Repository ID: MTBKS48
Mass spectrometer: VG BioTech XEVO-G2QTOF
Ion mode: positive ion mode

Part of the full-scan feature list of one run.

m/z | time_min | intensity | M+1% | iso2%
186.958 | 0.08 | 1.0e3 | 18 | 5
186.957 | 0.16 | 9.5e2 | - | -
186.957 | 0.62 | 1.0e3 | - | -
152.037 | 0.71 | 1.0e3 | - | -
153.034 | 0.71 | 9.7e2 | - | -
105.004 | 0.71 | 1.6e3 | - | -
128.020 | 0.71 | 8.1e3 | - | -
112.007 | 0.71 | 2.1e3 | - | -
110.009 | 0.72 | 1.0e4 | - | -
182.963 | 0.72 | 3.1e3 | - | -
86.993 | 0.72 | 1.4e3 | - | -
134.996 | 0.72 | 1.0e3 | - | -
184.960 | 0.72 | 1.0e3 | - | -
202.972 | 0.72 | 2.9e3 | 19 | 7
198.941 | 0.72 | 2.0e3 | - | -
125.987 | 0.72 | 1.3e3 | - | -
200.974 | 0.72 | 7.6e3 | - | -
151.036 | 0.72 | 5.0e3 | - | -
132.999 | 0.72 | 4.6e3 | - | -
223.990 | 0.72 | 2.7e3 | - | -
114.988 | 0.72 | 2.6e3 | - | -
111.010 | 0.72 | 2.1e3 | - | -
130.017 | 0.72 | 1.5e3 | - | -
156.015 | 0.72 | 2.3e3 | - | -
201.975 | 0.72 | 2.2e3 | - | -
216.951 | 0.72 | 2.0e3 | - | -
224.991 | 0.72 | 9.5e2 | - | -
184.963 | 0.73 | 1.2e3 | 22 | -
129.021 | 0.73 | 1.8e3 | - | -
114.103 | 0.75 | 6.0e3 | 9 | -
130.086 | 0.76 | 1.1e3 | - | -
131.129 | 0.77 | 5.8e3 | - | -
236.905 | 0.77 | 1.6e3 | - | -
322.866 | 0.77 | 1.8e3 | - | -
336.841 | 0.77 | 1.4e3 | - | -
336.845 | 0.78 | 1.8e3 | - | -
320.868 | 0.78 | 4.1e3 | - | -
209.010 | 0.78 | 1.2e3 | - | -
223.025 | 0.78 | 1.1e3 | - | -
294.846 | 0.80 | 1.2e3 | - | -
710.655 | 0.80 | 2.0e3 | 9 | 48
794.614 | 0.80 | 1.7e3 | 9 | 61
274.874 | 0.80 | 1.1e3 | - | -
544.730 | 0.81 | 5.4e3 | 8 | -
124.923 | 0.81 | 3.2e3 | - | -
542.732 | 0.81 | 9.8e3 | - | -
189.160 | 0.81 | 1.5e3 | - | -
462.766 | 0.81 | 1.2e3 | - | -
290.848 | 0.81 | 3.4e4 | - | -
206.886 | 0.81 | 2.9e4 | 3 | 26
374.809 | 0.81 | 2.3e3 | - | -
122.925 | 0.81 | 2.0e4 | 2 | -
458.770 | 0.81 | 1.2e4 | 9 | 53
292.846 | 0.81 | 1.1e4 | 5 | -
626.693 | 0.81 | 2.0e3 | - | -
291.846 | 0.81 | 1.3e3 | - | -
878.582 | 0.81 | 1.2e3 | 15 | -
546.729 | 0.81 | 1.1e3 | - | -
517.811 | 0.82 | 2.7e3 | - | -
601.769 | 0.82 | 2.5e3 | - | -
418.954 | 0.82 | 1.4e3 | 18 | 23
151.951 | 0.82 | 1.2e3 | - | -
351.885 | 0.82 | 1.1e3 | - | -
251.031 | 0.83 | 5.9e3 | 12 | -
265.924 | 0.83 | 4.3e3 | - | -
349.884 | 0.83 | 5.1e3 | - | -
433.845 | 0.83 | 1.5e3 | - | -
603.768 | 0.83 | 1.4e3 | - | -
376.895 | 0.83 | 1.2e3 | - | -
334.992 | 0.83 | 1.1e3 | - | -
292.935 | 0.83 | 3.1e3 | - | -
544.723 | 0.83 | 1.2e3 | - | -
519.802 | 0.83 | 1.2e3 | - | -
660.803 | 0.83 | 9.9e2 | - | -
181.962 | 0.83 | 1.6e4 | 4 | 17
408.921 | 0.83 | 1.3e3 | - | -
306.950 | 0.83 | 1.3e3 | - | -
208.973 | 0.84 | 1.1e4 | 5 | 15
351.971 | 0.84 | 3.9e3 | 9 | -
324.959 | 0.84 | 2.8e3 | - | -
390.910 | 0.84 | 1.8e3 | - | -
176.117 | 0.84 | 1.1e3 | - | -
365.986 | 0.84 | 2.9e3 | 15 | -
247.914 | 0.84 | 2.5e3 | - | -
259.985 | 0.84 | 1.2e3 | - | -
222.988 | 0.84 | 1.2e4 | - | -
224.986 | 0.84 | 2.4e3 | - | -
392.997 | 0.84 | 2.3e3 | 16 | 28
213.075 | 0.84 | 2.2e3 | - | -
378.981 | 0.84 | 1.1e3 | - | -
175.119 | 0.85 | 1.8e4 | 9 | -
104.107 | 0.85 | 1.2e4 | - | -
158.092 | 0.85 | 1.5e3 | 10 | -
167.022 | 0.85 | 1.2e3 | - | -
185.032 | 0.85 | 7.4e3 | 8 | -
222.030 | 0.85 | 5.1e3 | - | -
212.852 | 0.85 | 2.3e3 | - | -
171.017 | 0.85 | 1.4e3 | - | -
105.110 | 0.85 | 1.0e3 | - | -
304.152 | 0.85 | 1.0e3 | - | -
296.065 | 0.86 | 3.1e3 | - | -
130.050 | 0.86 | 3.3e4 | 7 | 1
147.077 | 0.86 | 1.1e4 | 7 | -
84.045 | 0.86 | 2.1e3 | - | -
133.061 | 0.86 | 1.7e3 | - | -
134.045 | 0.86 | 1.1e3 | - | -
184.074 | 0.86 | 8.4e3 | 8 | -
286.142 | 0.86 | 1.1e3 | - | -
381.079 | 0.87 | 3.4e3 | - | -
174.896 | 0.87 | 2.8e3 | - | -
258.111 | 0.87 | 4.7e3 | 10 | -
102.055 | 0.88 | 1.0e3 | - | -
148.061 | 0.88 | 8.9e3 | 8 | -
120.066 | 0.88 | 1.4e3 | - | -
223.972 | 0.88 | 1.1e3 | - | -
219.027 | 0.88 | 4.3e3 | 10 | 9
159.077 | 0.88 | 2.0e3 | 11 | -
104.070 | 0.88 | 9.8e2 | - | -
247.056 | 0.90 | 1.1e3 | - | -
145.050 | 0.90 | 1.4e3 | 18 | -
127.039 | 0.91 | 2.5e3 | - | -
261.037 | 0.91 | 1.1e3 | - | -
122.071 | 0.91 | 1.9e3 | - | -
247.058 | 0.91 | 1.8e3 | - | -
173.021 | 0.92 | 9.7e2 | - | -
265.112 | 0.93 | 2.9e3 | - | -
138.055 | 0.93 | 3.3e3 | 8 | -
234.020 | 0.93 | 1.7e4 | 9 | 16
299.125 | 0.94 | 2.3e3 | - | -
342.133 | 0.94 | 3.1e3 | - | -
624.133 | 0.94 | 2.9e3 | 28 | 23
819.192 | 0.94 | 2.1e3 | - | -
650.179 | 0.94 | 9.5e2 | - | -
147.077 | 0.94 | 7.0e3 | 8 | -
429.076 | 0.94 | 4.9e3 | 17 | 20
191.103 | 0.94 | 2.9e3 | 6 | -
455.117 | 0.94 | 2.6e3 | - | -
196.064 | 0.94 | 1.8e5 | 9 | 6
391.121 | 0.94 | 5.1e4 | 20 | 13
586.177 | 0.94 | 5.1e3 | 24 | 18
328.117 | 0.94 | 1.2e3 | - | -
343.118 | 0.94 | 4.6e3 | - | -
301.108 | 0.95 | 1.4e3 | - | -
311.128 | 0.95 | 2.2e4 | 15 | 7
117.074 | 0.95 | 3.1e3 | - | -
439.147 | 0.95 | 1.0e3 | - | -
116.071 | 0.96 | 4.4e4 | - | -
407.114 | 0.96 | 3.4e3 | 17 | -
70.066 | 0.96 | 2.2e3 | - | -
553.158 | 0.96 | 1.8e3 | - | -
313.121 | 0.97 | 1.1e3 | - | -
244.093 | 0.97 | 3.0e3 | - | -
473.161 | 0.97 | 1.7e3 | - | -
145.049 | 0.97 | 1.5e3 | - | -
263.087 | 0.97 | 1.3e3 | - | -
543.125 | 0.97 | 1.0e3 | - | -
358.099 | 0.97 | 1.3e4 | 18 | 14
327.121 | 0.97 | 2.8e3 | - | -
175.108 | 0.97 | 2.5e3 | - | -
182.030 | 0.97 | 2.0e3 | - | -
163.060 | 0.97 | 1.8e3 | - | -
393.112 | 0.97 | 1.3e3 | 23 | -
132.048 | 0.97 | 1.3e3 | - | -
438.060 | 0.97 | 1.1e3 | - | -
302.135 | 0.97 | 3.1e3 | - | -
127.039 | 0.97 | 2.3e3 | - | -
553.116 | 0.97 | 2.3e3 | 22 | 22
633.110 | 0.97 | 1.1e3 | - | -
344.084 | 0.98 | 1.7e3 | - | -
124.039 | 0.98 | 1.8e3 | - | -
85.029 | 0.98 | 1.2e3 | - | -
212.059 | 0.98 | 1.3e4 | 10 | -
325.112 | 0.98 | 1.9e3 | - | -
332.134 | 0.98 | 1.5e3 | - | -
261.039 | 0.99 | 1.3e3 | - | -
543.133 | 0.99 | 1.2e3 | - | -
381.079 | 0.99 | 4.4e3 | 18 | -
198.042 | 0.99 | 1.9e3 | - | -
197.048 | 0.99 | 1.8e3 | - | -
128.052 | 0.99 | 1.1e3 | - | -
95.013 | 0.99 | 3.0e3 | 8 | -
396.054 | 0.99 | 2.7e3 | - | -
129.019 | 1.00 | 1.7e3 | 11 | -
210.062 | 1.00 | 1.4e3 | - | -
372.117 | 1.00 | 9.6e2 | - | -
141.018 | 1.00 | 4.2e3 | 8 | -
309.096 | 1.00 | 1.4e3 | - | -
130.086 | 1.00 | 1.4e3 | - | -
177.040 | 1.01 | 4.0e3 | - | -
196.046 | 1.01 | 7.5e3 | - | -
179.049 | 1.01 | 3.8e3 | 11 | -
113.023 | 1.01 | 1.5e3 | - | -
308.092 | 1.01 | 1.1e4 | 14 | 7
233.060 | 1.01 | 1.5e3 | - | -
162.022 | 1.02 | 1.5e3 | - | -
118.086 | 1.03 | 4.1e3 | - | -
72.081 | 1.03 | 1.2e3 | - | -
263.087 | 1.09 | 9.6e2 | - | -
177.037 | 1.17 | 9.5e2 | 8 | -
129.018 | 1.20 | 1.0e3 | - | -
175.024 | 1.20 | 1.5e3 | - | -
95.013 | 1.21 | 1.4e3 | - | -
131.034 | 1.21 | 1.2e3 | - | -
141.018 | 1.21 | 2.1e3 | - | -
177.039 | 1.21 | 2.0e3 | - | -
118.086 | 1.27 | 1.4e3 | - | -
212.059 | 1.29 | 5.3e3 | 9 | 9
182.030 | 1.41 | 9.6e2 | 9 | -
302.136 | 1.46 | 1.8e3 | - | -
124.040 | 1.46 | 1.0e3 | 8 | -
133.032 | 1.50 | 1.3e3 | - | -
150.059 | 1.51 | 1.4e3 | 11 | -
141.959 | 1.56 | 1.0e3 | - | -
179.049 | 1.60 | 3.5e3 | 7 | -
233.059 | 1.60 | 1.4e3 | 18 | -
309.097 | 1.60 | 9.7e2 | - | -
162.022 | 1.61 | 1.4e3 | - | -
308.092 | 1.62 | 8.1e3 | - | -
211.965 | 1.69 | 1.7e3 | - | -
205.951 | 1.69 | 9.5e2 | - | -
285.942 | 1.70 | 1.2e3 | - | -
228.968 | 1.72 | 1.1e3 | 27 | -
139.003 | 1.73 | 1.1e3 | - | -
285.943 | 1.74 | 9.9e2 | 30 | -
165.055 | 1.75 | 1.3e3 | - | -
129.018 | 1.78 | 1.1e3 | - | -
182.082 | 1.79 | 1.7e3 | - | -
303.952 | 1.79 | 2.3e3 | - | -
285.940 | 1.80 | 1.5e3 | - | -
285.941 | 1.80 | 1.4e3 | - | -
228.968 | 1.80 | 1.1e3 | - | -
326.968 | 1.82 | 2.5e3 | - | -
117.018 | 1.82 | 1.4e3 | - | -
228.967 | 1.83 | 1.0e3 | - | -
130.033 | 1.85 | 1.5e3 | 16 | -
196.047 | 1.86 | 2.7e4 | 11 | 12
358.099 | 1.86 | 1.1e4 | - | -
128.053 | 1.86 | 1.6e3 | - | -
146.064 | 1.86 | 1.6e3 | 12 | -
411.009 | 1.86 | 1.2e3 | 27 | 21
411.013 | 1.86 | 1.6e3 | 20 | 16
130.032 | 1.86 | 1.1e3 | - | -
132.048 | 1.87 | 1.8e3 | - | -
359.101 | 1.87 | 1.7e3 | - | -
130.050 | 1.87 | 3.7e3 | - | -
332.134 | 1.87 | 1.6e3 | - | -
241.155 | 1.89 | 1.2e3 | - | -
113.035 | 1.90 | 1.4e3 | 12 | -
136.076 | 1.91 | 4.8e3 | - | -
119.049 | 1.91 | 9.6e2 | - | -
182.082 | 1.91 | 1.3e4 | 11 | 1
165.055 | 1.91 | 8.4e3 | 12 | -
123.044 | 1.91 | 1.3e3 | - | -
147.045 | 1.91 | 2.0e3 | - | -
332.136 | 1.91 | 1.3e3 | - | -
166.072 | 1.92 | 1.2e3 | - | -
241.158 | 1.93 | 1.1e3 | - | -
121.065 | 1.93 | 4.7e3 | 12 | -
138.092 | 1.94 | 1.5e3 | - | -
268.104 | 1.95 | 1.3e4 | 15 | 3
136.062 | 1.96 | 6.5e3 | - | -
152.057 | 1.99 | 4.0e3 | - | -
210.063 | 2.01 | 2.3e3 | - | -
86.097 | 2.01 | 2.8e3 | 9 | -
372.116 | 2.02 | 1.2e3 | 22 | 26
132.102 | 2.02 | 1.5e4 | 9 | -
158.962 | 2.08 | 1.5e3 | - | -
180.089 | 2.08 | 5.1e3 | - | -
254.160 | 2.09 | 1.1e3 | - | -
124.040 | 2.12 | 2.8e3 | 9 | -
308.100 | 2.14 | 1.6e3 | - | -
306.101 | 2.15 | 2.0e4 | 15 | -
144.048 | 2.15 | 5.5e3 | 17 | 6
178.126 | 2.16 | 1.6e3 | 14 | -
286.141 | 2.20 | 9.9e2 | - | -
180.066 | 2.24 | 2.9e3 | - | -
209.045 | 2.24 | 3.9e3 | - | -
164.071 | 2.25 | 1.7e3 | 20 | -
226.072 | 2.25 | 1.1e4 | 15 | -
262.991 | 2.25 | 1.1e3 | - | -
210.076 | 2.26 | 4.2e3 | 16 | -
262.990 | 2.26 | 1.2e3 | - | -
129.037 | 2.27 | 3.7e3 | 8 | 7
165.058 | 2.27 | 1.3e3 | - | -
146.064 | 2.28 | 1.6e4 | 8 | 8
101.042 | 2.28 | 1.5e3 | - | -
173.023 | 2.28 | 1.8e3 | 29 | -
147.048 | 2.29 | 4.4e3 | - | -
262.992 | 2.29 | 1.5e3 | - | -
168.045 | 2.29 | 1.1e3 | 9 | -
290.984 | 2.29 | 1.2e3 | - | -
262.993 | 2.30 | 1.1e3 | - | -
120.081 | 2.38 | 3.2e4 | 11 | -
166.086 | 2.38 | 2.7e4 | 14 | 1
103.054 | 2.38 | 1.0e3 | - | -
149.060 | 2.38 | 2.1e3 | - | -
131.049 | 2.38 | 2.7e3 | - | -
124.040 | 2.42 | 1.1e3 | - | -
240.051 | 2.42 | 1.6e4 | 15 | 3
384.115 | 2.43 | 4.3e3 | - | -
158.081 | 2.43 | 2.9e3 | - | -
252.074 | 2.43 | 2.4e3 | - | -
385.117 | 2.44 | 1.0e3 | - | -
252.070 | 2.46 | 9.6e2 | 20 | -
439.222 | 2.48 | 1.2e3 | - | -
219.134 | 2.48 | 2.0e3 | 22 | -
439.217 | 2.48 | 1.4e3 | - | -
219.132 | 2.50 | 1.1e3 | - | -
220.118 | 2.51 | 3.7e3 | 13 | -
202.108 | 2.51 | 1.0e3 | - | -
206.045 | 2.54 | 1.3e3 | - | -
193.144 | 2.55 | 1.8e3 | - | -
192.142 | 2.55 | 1.1e4 | - | -
128.144 | 2.55 | 1.3e3 | - | -
158.962 | 2.55 | 1.7e3 | - | -
233.149 | 2.57 | 9.5e2 | - | -
158.081 | 2.57 | 1.0e3 | - | -
392.101 | 2.60 | 5.0e3 | - | -
130.066 | 2.63 | 1.1e3 | - | -
238.093 | 2.63 | 1.5e3 | - | -
335.111 | 2.67 | 1.2e3 | - | -
135.102 | 2.68 | 1.1e3 | - | -
485.114 | 2.69 | 1.9e3 | - | -
186.957 | 2.70 | 1.0e3 | - | -
161.063 | 2.71 | 1.3e3 | - | -
136.062 | 2.71 | 1.5e3 | - | -
486.120 | 2.72 | 1.4e3 | - | -
485.120 | 2.72 | 5.3e3 | - | -
298.098 | 2.73 | 4.3e3 | - | -
487.119 | 2.73 | 1.2e3 | - | -
229.156 | 2.74 | 1.3e3 | - | -
239.149 | 2.75 | 9.6e2 | - | -
160.080 | 2.80 | 5.7e3 | - | -
159.092 | 2.84 | 1.1e3 | - | -
188.071 | 2.84 | 4.2e4 | 14 | -
205.098 | 2.85 | 1.0e4 | 15 | 1
146.061 | 2.85 | 4.0e3 | - | -
277.167 | 2.86 | 1.7e3 | 19 | -
180.052 | 2.88 | 1.6e3 | - | -
162.045 | 2.89 | 1.0e3 | - | -
191.035 | 2.91 | 5.5e3 | - | -
132.050 | 2.92 | 1.1e3 | - | -
131.050 | 2.93 | 6.0e3 | - | -
163.076 | 2.93 | 2.0e3 | - | -
341.138 | 3.04 | 9.6e2 | - | -
161.061 | 3.06 | 1.0e3 | - | -
202.127 | 3.06 | 2.2e3 | - | -
252.110 | 3.07 | 6.6e3 | 17 | -
414.163 | 3.07 | 2.4e3 | 21 | -
277.167 | 3.08 | 5.3e3 | 16 | -
369.112 | 3.10 | 6.8e3 | - | -
207.060 | 3.10 | 3.1e4 | 14 | -
209.056 | 3.11 | 2.1e3 | - | -
174.038 | 3.11 | 1.0e3 | - | -
370.116 | 3.11 | 1.5e3 | - | -
757.231 | 3.11 | 1.0e3 | - | -
130.065 | 3.11 | 7.6e3 | - | -
757.221 | 3.13 | 3.6e3 | 35 | 12
611.161 | 3.15 | 3.4e3 | 34 | -
449.107 | 3.15 | 3.3e3 | 28 | 7
193.050 | 3.15 | 2.2e3 | - | -
130.159 | 3.17 | 2.9e3 | 10 | -
158.961 | 3.19 | 1.5e3 | - | -
1137.275 | 3.19 | 9.5e2 | - | -
219.102 | 3.22 | 1.9e3 | 22 | -
1138.296 | 3.23 | 2.6e3 | - | -
307.176 | 3.24 | 3.3e3 | 23 | -
1137.291 | 3.25 | 4.9e3 | - | -
422.137 | 3.25 | 1.1e3 | - | -
1139.308 | 3.25 | 1.0e3 | - | -
155.070 | 3.26 | 3.4e3 | 12 | -
123.044 | 3.26 | 2.0e3 | 15 | -
211.059 | 3.26 | 1.2e3 | - | -
369.117 | 3.26 | 1.1e3 | 31 | -
443.093 | 3.26 | 1.1e3 | 28 | -
147.044 | 3.26 | 4.1e3 | 11 | -
1138.296 | 3.26 | 2.4e3 | - | -
165.055 | 3.26 | 1.8e3 | 11 | -
443.098 | 3.27 | 1.2e3 | - | -
742.226 | 3.28 | 9.0e3 | - | -
434.116 | 3.28 | 6.7e3 | 23 | -
287.054 | 3.28 | 1.3e3 | - | -
741.223 | 3.28 | 2.4e4 | 41 | 13
595.166 | 3.29 | 2.6e4 | 32 | 9
433.112 | 3.29 | 2.6e4 | - | -
887.283 | 3.30 | 1.6e3 | - | -
1137.284 | 3.31 | 1.2e3 | - | -
742.231 | 3.34 | 1.2e3 | - | -
517.091 | 3.34 | 2.0e3 | - | -
440.040 | 3.36 | 1.1e3 | - | -
208.069 | 3.37 | 4.7e3 | - | -
175.039 | 3.37 | 3.6e3 | - | -
147.044 | 3.37 | 9.8e2 | 17 | -
441.046 | 3.37 | 1.0e3 | - | -
224.068 | 3.37 | 2.2e3 | - | -
207.065 | 3.37 | 3.5e4 | - | -
225.076 | 3.38 | 6.7e3 | - | -
449.108 | 3.39 | 2.1e3 | 26 | -
1257.349 | 3.43 | 1.9e3 | 78 | -
193.126 | 3.44 | 4.6e3 | - | -
